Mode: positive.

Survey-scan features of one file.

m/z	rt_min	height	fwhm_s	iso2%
1422.789	17.72	2.4e1	5	-
508.479	17.72	2.4e1	13	-
541.547	17.72	2.0e1	6	-
605.571	17.73	5.1e1	6	-
1314.753	17.73	4.4e1	11	-
1278.689	17.73	3.2e1	5	-
1045.771	17.73	2.9e1	6	-
539.537	17.73	2.8e1	5	-
567.881	17.73	2.6e1	4	-
735.798	17.73	2.4e1	6	-
570.589	17.73	2.4e1	4	-
848.842	17.73	1.6e1	4	-
591.553	17.74	5.2e1	5	-
666.810	17.74	4.4e1	9	-
601.540	17.74	4.4e1	13	-
691.681	17.74	4.1e1	8	-
822.519	17.74	4.1e1	6	-
1038.682	17.74	1.9e1	4	-
562.530	17.75	5.5e1	12	-
588.540	17.75	5.0e1	9	-
706.715	17.75	4.8e1	5	-
704.696	17.75	4.8e1	6	-
721.581	17.75	3.7e1	5	-
599.519	17.75	3.7e1	6	-
670.625	17.75	3.5e1	11	-
537.508	17.75	2.8e1	4	-
726.675	17.75	2.6e1	7	-
668.689	17.75	2.3e1	4	-
970.698	17.75	2.0e1	3	-
740.717	17.75	1.9e1	3	-
1106.691	17.75	1.8e1	4	-
538.525	17.76	5.7e1	6	-
661.629	17.76	4.8e1	2	-
553.543	17.76	3.7e1	5	-
657.603	17.76	3.5e1	10	-
977.769	17.76	3.1e1	10	-
598.618	17.76	3.1e1	6	-
1421.806	17.76	2.7e1	2	-
655.596	17.76	2.6e1	4	-
822.969	17.76	2.0e1	4	-
